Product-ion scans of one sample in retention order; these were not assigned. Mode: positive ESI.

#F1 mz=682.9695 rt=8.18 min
117.0941 100
157.1059 25
157.1269 47
172.0925 20
175.1352 57
186.1260 30
233.1783 68
291.2166 19
303.1461 16
313.1974 20
331.2109 27
361.1843 25
389.2515 19
419.2220 56
447.2925 18
477.2674 37
535.3171 26
593.3389 19
594.3560 17
651.3957 34
656.4440 29
679.4558 30

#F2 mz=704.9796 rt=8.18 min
87.0476 30
103.0451 36
115.0767 38
117.0944 55
157.1065 58
157.1242 50
165.0877 24
175.1344 69
233.1763 37
255.1590 26
303.2285 21
313.2016 35
331.2057 25
389.2462 33
405.2072 43
447.2959 22
521.3036 22
563.3655 25
637.3737 35
678.4516 22
701.4682 100
701.9764 30

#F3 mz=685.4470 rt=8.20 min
87.0490 2
99.0856 2
103.0435 2
115.0789 3
117.0929 4
157.1063 2
157.1266 2
175.1341 4
186.1261 3
215.1478 2
233.1762 3
255.1615 1
259.1644 2
313.1938 2
361.1811 2
389.2503 4
419.2251 2
448.3024 2
535.3071 3
593.3453 3
651.3962 3
685.4449 100

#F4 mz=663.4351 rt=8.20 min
81.0355 1
87.0492 1
103.0426 3
117.0956 6
157.1075 2
175.1361 3
186.1268 2
233.1792 2
313.2029 3
331.2104 2
375.1974 2
389.2601 1
433.2411 2
491.2831 1
549.3252 2
607.3679 2
634.4252 4
634.9363 2
659.9484 1
661.3505 1
661.4550 2
663.4335 100

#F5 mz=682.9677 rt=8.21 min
87.0488 27
101.1023 25
117.0954 54
157.1013 17
157.1252 23
175.1363 70
186.1290 34
233.1792 28
303.1480 17
313.2038 29
361.1806 36
389.2515 18
419.2299 39
477.2742 28
483.3773 16
593.3425 21
656.4490 17
679.4561 100
679.7601 18
679.9741 23
680.4585 19

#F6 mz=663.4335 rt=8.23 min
103.0435 2
108.0890 2
117.0958 5
131.0705 1
175.1358 5
186.1292 2
233.1759 3
313.2044 3
331.2085 2
371.2475 3
387.2419 2
389.2480 2
433.2403 3
491.2855 3
549.3359 2
607.3729 3
634.4269 2
634.9303 1
661.4572 2
663.4321 100

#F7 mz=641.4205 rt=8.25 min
117.0963 8
175.1370 6
186.1267 2
447.2606 4
505.2955 3
542.2560 3
581.3928 3
612.4158 3
612.9283 3
621.3802 3
641.4180 100

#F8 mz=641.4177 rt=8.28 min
87.0473 2
117.0927 4
133.0906 2
157.1077 3
175.1347 3
176.1393 2
186.1231 1
233.1770 3
291.2170 1
331.1762 2
331.2186 2
332.2166 2
389.2137 3
389.2451 3
447.2527 2
505.3019 5
563.3559 2
612.4126 7
612.9142 2
613.4181 2
621.3847 3
641.4173 100

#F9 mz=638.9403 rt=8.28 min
87.0487 34
117.0571 65
117.0929 100
157.1085 38
157.1255 58
175.1371 48
186.1274 43
233.1714 46
389.2212 36
389.2521 59
447.2585 81
505.3205 65
563.3376 39
612.4215 64
612.9142 97
621.3748 47
635.4376 36
636.4021 34
637.4340 45

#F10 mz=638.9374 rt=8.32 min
117.0598 20
117.0950 39
175.1350 76
177.1162 26
233.1799 21
313.2089 16
389.2413 17
393.0884 51
447.2569 23
485.3676 24
505.3022 26
525.1765 61
581.2438 100
582.2451 23
612.4119 43
612.9224 36
635.4217 62
635.7339 21
635.9381 34
636.0660 19
636.4043 25
637.3059 39

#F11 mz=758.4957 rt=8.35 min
115.0797 4
117.0956 10
133.0898 3
157.1105 3
158.0801 2
175.1370 9
177.1143 2
186.1270 4
215.1467 3
233.1760 5
331.2167 2
333.1544 2
389.2560 4
447.2994 3
449.2365 2
485.3596 2
507.2747 2
565.3279 2
623.3713 2
681.4121 2
739.4432 2
758.4938 100

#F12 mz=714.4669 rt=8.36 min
87.0506 2
103.0441 2
117.0952 4
157.1083 2
157.1257 3
175.1357 6
186.1284 3
233.1785 2
308.2994 2
313.2035 3
371.2502 1
389.2528 3
419.2299 2
447.2943 3
477.2615 3
535.3082 2
593.3533 4
651.3926 2
685.4529 2
709.4393 3
710.4301 2
714.4682 100

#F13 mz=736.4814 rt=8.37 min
103.0440 3
115.0801 3
117.0947 8
133.0917 2
157.1262 4
175.1353 7
186.1264 4
233.1758 4
313.1987 3
347.1790 2
371.2480 2
389.2541 4
405.2126 3
447.2942 3
463.2586 3
505.3327 3
521.2948 5
563.3798 4
579.3344 3
637.3768 5
695.4193 4
736.4813 100

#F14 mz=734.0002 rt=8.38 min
99.0840 43
103.0406 38
108.0909 44
115.0793 33
117.0951 100
157.1072 42
175.1353 72
186.1266 59
194.1059 27
233.1764 92
255.1601 33
291.2180 35
313.1999 29
371.2442 37
389.2548 46
447.2953 57
579.3403 50
695.4294 28
707.9939 31
730.0035 32
730.4873 80
730.9831 29

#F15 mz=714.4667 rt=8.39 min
99.0852 3
117.0962 8
147.0679 1
157.1041 3
157.1253 2
175.1368 3
186.1256 1
233.1776 2
361.1823 2
371.2440 2
389.2524 4
390.2608 2
419.2228 2
447.2911 3
477.2653 1
505.3323 2
535.3104 2
593.3434 2
651.3934 2
685.9670 2
709.4406 5
714.4653 100

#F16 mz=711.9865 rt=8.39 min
103.0423 35
117.0952 100
157.1089 27
172.0930 19
175.1372 80
186.1261 28
205.1100 47
233.1773 41
255.1590 19
313.1984 19
361.1871 18
389.2509 38
447.2888 20
477.2663 43
505.3309 21
593.3519 22
651.3907 30
708.4730 29
708.9815 19
709.1124 33
709.4350 37
709.7889 20

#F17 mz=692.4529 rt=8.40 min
99.0858 2
103.0436 2
115.0795 2
117.0948 5
118.0986 2
157.1265 3
161.0851 2
175.1354 5
186.1269 3
233.1811 4
255.1579 3
313.2031 3
375.2017 3
389.2565 3
433.2479 2
447.2967 3
491.2838 3
549.3264 3
607.3698 3
665.4072 3
689.4453 1
692.4527 100

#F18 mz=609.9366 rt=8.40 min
89.0651 25
117.0941 100
131.0714 19
157.1104 26
175.1373 65
197.1166 18
233.1768 39
313.2012 35
331.2113 64
371.2460 23
389.2478 69
447.2909 60
448.3031 18
503.3252 18
505.3333 46
563.3770 44
564.8487 18
606.3795 48
606.7216 83

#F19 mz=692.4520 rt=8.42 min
99.0846 3
103.0458 1
117.0942 9
157.1073 4
161.0829 2
175.1344 6
186.1262 3
233.1778 5
255.1623 2
375.2033 2
389.2520 5
433.2401 4
447.2932 2
491.2947 2
549.2868 1
549.3318 3
550.3264 2
607.3629 2
663.9451 2
665.4036 3
689.4547 2
692.4501 100

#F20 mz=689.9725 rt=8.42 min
99.0835 22
103.0411 45
115.0784 43
117.0938 88
133.0874 23
157.1248 41
175.1373 100
186.1245 40
233.1779 24
371.2373 19
375.1967 52
389.2552 38
411.2468 21
433.2427 52
447.2926 50
491.2782 35
549.3224 37
563.3718 25
607.3644 33
665.4122 42
686.4602 51
686.9567 26

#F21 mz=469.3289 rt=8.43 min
187.0397 100
188.0436 11
205.0482 4
469.3279 24

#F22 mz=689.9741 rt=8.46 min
89.0653 19
99.0863 27
103.0452 16
115.0810 29
117.0949 53
133.0900 33
157.1221 21
175.1340 31
233.1773 28
331.2065 15
433.2366 24
485.3680 17
549.3339 15
607.3701 15
685.9619 19
686.4691 100
686.9647 57
687.4484 16

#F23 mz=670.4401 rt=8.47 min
99.0835 2
117.0599 2
117.0944 6
157.1083 4
175.0988 2
175.1335 4
177.1130 2
186.1266 4
313.2008 2
331.1661 2
331.2156 2
389.2188 3
389.2522 3
390.2134 2
447.2589 4
505.2915 2
505.3382 3
563.3359 2
621.3853 3
641.4410 4
641.9420 3
670.4384 100

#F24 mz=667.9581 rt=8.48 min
108.0888 12
115.0776 17
117.0953 57
157.1057 14
157.1273 17
175.1348 27
233.1753 16
291.2209 19
331.2138 20
389.2058 22
389.2540 22
447.2597 13
447.2893 28
505.3026 23
563.3424 21
621.3820 23
641.4249 13
641.9369 20
664.7611 81
665.0990 100
665.4330 39
665.7710 36

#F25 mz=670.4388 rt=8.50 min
87.0499 2
99.0834 2
117.0952 8
157.1062 3
175.1344 5
186.1273 3
233.1748 2
313.1956 3
389.2176 2
389.2520 4
447.2627 4
505.2954 2
505.3254 2
563.3430 3
612.4140 1
621.3821 2
641.4391 4
641.9348 2
670.4370 100

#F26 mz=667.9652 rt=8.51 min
117.0595 15
117.0944 93
133.0910 21
157.1254 25
175.1360 37
186.1308 24
233.1760 21
313.1958 28
389.2559 20
447.2898 16
505.2898 28
505.3398 23
563.3661 16
621.4135 19
641.4397 27
641.9408 22
664.4474 54
664.7618 74
664.9584 30
665.0963 82
665.4346 100
665.7712 57

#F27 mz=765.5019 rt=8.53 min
99.0831 2
103.0424 3
115.0801 3
117.0945 8
157.1074 3
157.1261 2
175.1343 6
186.1268 6
233.1771 6
313.2029 2
389.2499 3
405.2086 3
447.2878 4
463.2505 2
505.3356 2
521.2947 2
579.3352 4
637.3844 2
638.3844 2
695.4196 5
753.4617 4
765.4998 100

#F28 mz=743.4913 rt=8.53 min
99.0850 3
103.0420 3
115.0805 3
117.0940 8
157.1075 3
157.1237 3
175.1370 7
186.1276 6
215.1470 3
233.1773 3
331.2105 3
389.2550 5
419.2316 3
447.2958 5
467.3082 3
505.3397 4
563.3766 3
621.4209 3
651.3935 3
679.4622 3
709.4312 3
743.4853 100

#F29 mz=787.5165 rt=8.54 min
87.0489 4
99.0858 6
115.0790 7
117.0942 16
118.0998 3
157.1104 5
157.1254 8
158.0800 4
175.1345 15
186.1268 7
233.1762 5
389.2456 6
447.2932 5
449.2335 3
505.3325 4
507.2755 3
563.3820 3
565.3190 4
623.3760 3
681.4005 4
739.4387 5
787.5149 100

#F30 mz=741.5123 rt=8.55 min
87.0486 18
99.0842 19
103.0443 25
108.0884 17
115.0782 36
117.0947 100
157.1082 26
157.1263 38
175.1367 51
186.1277 26
233.1761 30
313.1951 20
371.2352 18
389.2520 25
438.2919 23
447.2951 34
467.3112 20
477.2705 20
593.3465 24
621.4146 24
651.3926 36
737.4995 18

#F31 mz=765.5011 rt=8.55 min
99.0873 4
108.0897 3
117.0957 10
157.1078 4
157.1258 2
175.1343 9
176.1400 2
186.1282 4
233.1760 3
331.2102 2
347.1737 2
389.2505 5
405.2081 3
447.2886 4
463.2567 3
505.3351 4
521.2961 3
563.3841 2
637.3757 3
695.4212 4
753.4573 2
765.5000 100

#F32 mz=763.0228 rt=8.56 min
99.0850 29
117.0956 74
133.0887 21
157.1052 23
157.1258 56
175.1365 91
186.1274 35
233.1778 39
291.2219 24
313.1995 23
331.2112 23
347.1696 26
389.2505 46
447.2945 47
579.3420 31
637.3666 32
695.4252 34
753.4626 32
759.5160 100
759.8541 23
760.0091 45
760.5194 27

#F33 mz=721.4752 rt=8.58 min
99.0834 2
103.0434 4
108.0916 2
115.0801 3
117.0943 8
157.1068 3
157.1259 3
175.1357 7
186.1282 5
233.1741 2
313.2024 2
375.1978 3
389.2523 4
433.2399 2
447.2946 3
487.3193 2
491.2843 4
549.3231 3
563.3820 2
607.3650 3
665.4083 4
721.4738 100

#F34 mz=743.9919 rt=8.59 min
87.0491 4
99.0831 4
115.0788 5
117.0950 11
157.1108 4
175.1368 11
186.1266 6
233.1776 6
313.2030 5
331.2145 5
389.2526 6
409.2673 6
419.2269 5
447.2912 5
467.8189 3
563.3811 5
593.3607 4
621.4185 5
651.3943 5
679.4584 4
709.4421 4
743.9893 100

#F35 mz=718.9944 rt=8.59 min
89.0636 14
99.0860 45
117.0947 100
157.1079 22
157.1241 30
161.0852 14
175.1353 63
233.1788 22
313.1984 21
331.2113 18
375.1974 24
389.2542 26
433.2424 28
447.2953 18
491.2882 15
505.3373 15
549.3257 19
607.3688 23
665.4066 21
666.4006 13
692.9838 15
715.4930 17

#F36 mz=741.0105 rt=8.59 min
87.0503 31
108.0883 42
115.0787 24
117.0953 42
157.1053 29
157.1250 40
175.1357 100
186.1267 26
233.1741 48
313.2011 27
389.2553 34
409.2708 29
447.2908 54
467.3094 33
496.3350 37
505.3365 40
525.3504 24
621.4210 38
679.4558 38
737.4948 74
738.0008 29
738.5019 24

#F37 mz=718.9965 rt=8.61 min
99.0858 25
103.0417 42
115.0782 26
117.0933 100
137.1106 22
157.1270 22
175.1353 64
233.1786 39
313.2000 26
331.2078 27
371.2418 24
375.2037 20
389.2506 36
433.2418 38
447.2917 35
491.2808 22
505.3461 32
549.3308 32
563.3751 27
607.3655 25
715.4879 42
715.9922 38

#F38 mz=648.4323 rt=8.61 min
89.0623 8
99.0789 6
115.0778 9
117.0941 20
133.0905 7
175.1363 9
186.1267 6
389.2499 7
390.2633 7
447.2926 18
505.3343 9
563.3770 8
612.4162 24
612.9212 18
613.4324 7
613.9290 8
621.4216 7
627.3531 8
645.4161 10
645.4662 8
648.4279 100

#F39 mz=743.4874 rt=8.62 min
99.0859 7
103.0430 5
115.0794 7
117.0948 24
137.1105 7
175.1379 11
177.1181 6
233.1760 10
389.2536 11
419.2229 5
438.2859 5
447.2941 12
467.3114 8
496.3296 6
505.3347 12
535.3088 5
563.3745 11
564.3780 5
621.4174 5
679.4583 8
737.5042 9
743.4866 100

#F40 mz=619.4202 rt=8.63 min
99.0860 28
117.0943 100
133.0908 31
157.1278 37
175.1355 31
177.1174 24
255.1566 21
313.2003 33
371.2408 29
389.2526 72
426.2527 19
447.2975 43
481.2645 34
505.3340 39
506.3364 22
539.3032 31
563.3691 20
597.3429 37
598.3381 21
600.3778 19
617.4598 23
619.4260 21

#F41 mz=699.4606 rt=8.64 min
89.0629 2
99.0838 2
117.0579 2
117.0941 10
175.1368 6
177.1191 3
313.1997 2
331.2126 2
389.2242 2
429.2836 2
447.2540 2
447.2952 4
505.2997 4
563.3450 3
621.3896 2
622.3899 2
670.4561 2
670.9583 2
679.4265 3
681.4372 2
697.4081 2
699.4597 100

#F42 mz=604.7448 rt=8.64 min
115.0802 31
117.0960 100
133.0896 59
157.1243 24
175.1348 42
177.1151 49
233.1778 28
313.1989 39
331.2115 35
389.2543 63
429.2843 25
433.2570 26
437.2286 25
447.2921 77
448.2989 38
462.2729 30
469.2750 32
495.2874 25
505.3314 63
545.3709 24
553.3257 24
578.3633 25

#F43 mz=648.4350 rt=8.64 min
115.0782 6
117.0952 14
175.1347 5
313.1990 5
337.2338 6
389.2495 9
403.2353 5
519.3060 5
563.3693 6
578.3575 6
612.4176 35
612.9133 18
613.4123 9
645.0870 16
645.4160 16
646.0723 6
648.4274 100

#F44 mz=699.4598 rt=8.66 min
87.0495 1
99.0840 2
117.0575 2
117.0949 4
157.1042 1
157.1265 2
175.1356 5
233.1779 3
313.1997 1
331.1690 1
371.2071 1
389.2529 4
447.2521 2
447.2941 6
505.3125 2
563.3405 2
564.3541 1
621.3876 4
670.4686 2
679.4300 2
696.4426 2
699.4611 100

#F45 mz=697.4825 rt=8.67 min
99.0852 42
108.0888 28
115.0791 45
117.0577 24
117.0947 94
133.0879 31
157.1048 44
157.1237 50
175.1351 100
177.1125 34
331.1721 28
331.2076 33
371.2372 27
389.2188 42
447.2523 59
447.2975 39
505.3018 33
505.3416 29
563.3674 40
621.3809 57
670.4584 44
679.4254 24

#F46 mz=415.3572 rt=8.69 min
123.0831 4
151.0785 100
152.0822 10
165.0947 3
177.0923 4
191.1096 15
192.1100 4
205.1252 5
300.8838 2

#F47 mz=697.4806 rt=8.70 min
87.0487 38
99.0844 41
117.0600 35
117.0953 75
157.1063 22
157.1262 31
175.1357 100
233.1775 61
331.2053 26
389.2177 59
389.2503 50
447.2524 55
447.2892 47
563.3329 56
563.3776 23
621.3835 39
670.4557 24
671.4531 24
680.4406 23
693.9762 26
694.4752 31
695.9705 31

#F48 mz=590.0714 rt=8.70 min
87.0476 23
89.0641 28
117.0947 62
133.0885 32
175.1356 54
233.1770 40
331.2152 42
382.2258 26
389.2498 100
393.2121 65
410.2511 24
447.2917 71
451.2554 29
469.2853 23
503.3190 25
505.3362 34
509.2952 22
556.3658 32
563.3706 28
567.3331 54
587.0446 22
587.5453 32

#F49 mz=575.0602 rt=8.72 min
117.0950 100
133.0903 60
175.1359 81
186.1268 26
313.1988 40
331.2062 56
349.1838 24
389.2500 87
390.2541 26
407.2290 23
418.2644 24
447.2932 79
448.2974 30
505.3313 46
523.3020 36
563.3796 33
573.3600 37
573.4045 45

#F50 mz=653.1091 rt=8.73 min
87.0470 32
89.0653 34
108.0906 38
117.0952 100
133.0908 86
157.1257 64
166.0968 34
175.1364 55
188.1061 41
233.1759 50
313.2000 28
389.2556 44
391.2290 34
396.2375 30
447.2902 43
505.3225 48
563.3832 39
565.3531 36
595.4013 32
595.7372 40
621.4307 29
650.4164 53

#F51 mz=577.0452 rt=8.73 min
87.0506 6
115.0764 6
117.0954 10
157.1258 8
166.0905 7
175.1361 12
233.1749 9
313.1983 9
331.2121 13
349.1827 13
371.2369 10
389.2488 13
390.2569 6
409.2745 6
447.2925 15
448.2912 7
505.3319 16
523.3030 8
563.3742 6
575.0393 6
575.3818 9
577.0451 100

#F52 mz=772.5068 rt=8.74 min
87.0495 2
99.0850 4
115.0797 3
117.0945 10
157.1078 3
157.1251 3
175.1367 6
186.1262 4
215.1510 2
233.1781 4
313.1981 3
331.2045 2
389.2544 4
419.2323 2
447.2925 5
505.3319 3
535.3130 2
593.3505 2
651.3990 2
709.4349 4
767.4725 2
772.5082 100

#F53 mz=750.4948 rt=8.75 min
99.0844 3
103.0444 3
117.0949 13
157.1086 3
175.1361 7
186.1259 4
233.1788 3
371.2443 2
375.2052 3
389.2514 6
447.2960 3
491.2854 3
505.3364 3
549.3252 2
607.3640 4
665.4058 4
723.4575 4
747.4842 16
747.8182 12
748.1533 8
748.4901 4
750.4965 100

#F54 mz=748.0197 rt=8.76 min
99.0858 11
115.0790 7
117.0947 20
133.0882 7
157.1257 14
175.1347 20
186.1254 15
233.1774 14
389.2560 9
433.2416 9
447.2934 11
505.3382 9
549.3297 12
607.3654 6
608.3764 6
665.3991 8
723.4536 9
744.8461 83
745.1843 100
745.5141 62
745.8522 27
746.1818 16

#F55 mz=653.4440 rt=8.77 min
89.0652 35
117.0938 100
133.0892 68
144.0809 30
157.1264 25
175.1344 70
177.1147 54
255.1614 29
331.2125 33
389.2509 65
447.2887 51
448.2728 25
477.2928 44
505.3326 90
563.3900 32
583.3334 37
593.3647 25
621.4080 29
622.4016 26
641.3590 25
650.0759 28
650.4211 28

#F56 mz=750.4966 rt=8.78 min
99.0841 3
115.0797 3
117.0953 6
175.1365 6
186.1272 5
233.1753 3
371.2412 2
389.2491 3
433.2406 2
447.2929 3
491.2821 3
505.3347 3
549.3237 2
563.3741 3
607.3587 3
665.4096 4
723.4542 4
747.4866 11
747.8188 12
748.1524 7
748.4915 3
750.4951 100

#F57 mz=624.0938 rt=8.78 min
87.0486 16
89.0631 12
99.0833 11
103.0441 11
115.0795 12
117.0949 34
157.1262 15
175.1346 27
177.1142 8
233.1776 8
255.1599 8
389.2552 14
419.2667 10
447.2903 17
477.9915 8
498.2888 8
505.3285 15
540.0027 9
563.3790 14
611.3563 10
621.4180 17
622.0272 100

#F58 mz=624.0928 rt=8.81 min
87.0496 20
89.0657 16
117.0944 55
133.0899 24
157.1085 13
175.1363 46
177.1127 27
233.1750 18
313.2015 20
331.2051 12
389.2529 31
404.2400 12
447.2969 26
495.2790 12
505.3359 32
553.3151 13
563.3745 14
603.4171 12
607.3967 13
611.3611 17
621.4062 18
622.0312 100

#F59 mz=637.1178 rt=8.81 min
81.0371 23
99.0813 20
108.0896 19
115.0820 27
117.0949 100
133.0896 31
157.1206 20
175.1362 59
331.2076 24
389.2496 52
426.2545 31
447.2935 55
481.2649 28
505.3359 57
513.3083 27
539.2992 19
563.3727 35
571.3680 20
597.3468 20
600.3799 19
621.4198 23
635.0777 30

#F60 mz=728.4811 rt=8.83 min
99.0840 3
115.0785 3
117.0598 3
117.0945 8
133.0909 3
157.1080 3
157.1245 3
175.1361 5
186.1281 5
233.1797 4
331.2122 3
371.2430 2
389.2181 2
389.2482 5
447.2709 4
505.3069 3
563.3427 3
621.3911 2
679.4263 4
699.4713 3
703.7928 3
728.4818 100

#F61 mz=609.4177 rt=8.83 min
81.0333 23
87.0462 24
117.0941 100
133.0912 32
157.1242 34
175.1363 70
176.1380 22
221.1404 22
233.1767 31
313.1996 45
371.2359 39
389.2505 64
393.2123 52
447.2921 88
451.2542 26
495.2912 21
505.3358 56
509.2959 49
563.3723 29
567.3393 41
593.3865 21
606.3930 32

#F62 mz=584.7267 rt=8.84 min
99.0841 10
117.0961 18
133.0902 11
175.1341 20
177.1151 13
184.8963 8
299.1396 17
319.1360 13
377.1840 15
389.2526 38
405.2475 11
447.3001 19
448.2979 10
505.3411 11
535.3462 9
563.3789 17
566.7036 9
581.3804 37
581.7162 46
582.0555 14
582.3679 100
582.8689 50

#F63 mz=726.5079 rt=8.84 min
87.0483 20
115.0773 20
117.0592 24
117.0940 100
137.1124 19
157.1251 48
175.1027 24
175.1374 55
177.1189 20
186.1262 29
233.1761 47
331.2086 19
389.2157 25
389.2533 52
447.2626 31
447.2946 69
505.3029 37
505.3336 33
563.3748 42
621.3832 48
679.4240 27
699.4810 27

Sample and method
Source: Mus musculus
Instrument: impact
Preparation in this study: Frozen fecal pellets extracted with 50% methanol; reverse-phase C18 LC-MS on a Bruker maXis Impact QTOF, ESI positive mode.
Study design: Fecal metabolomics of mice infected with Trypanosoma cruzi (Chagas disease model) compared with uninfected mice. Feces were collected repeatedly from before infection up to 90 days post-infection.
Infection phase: post
Health: Chagas disease (infected)
Treatment: Trypanosoma cruzi infection (CL+Luc)
Time: day 3 post-infection
Method: LC-MS C18 positive ESI, maXis Impact
Material: feces
Latitude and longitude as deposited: 32.84 N, 117.26 W
Extract: 50% methanol
Repository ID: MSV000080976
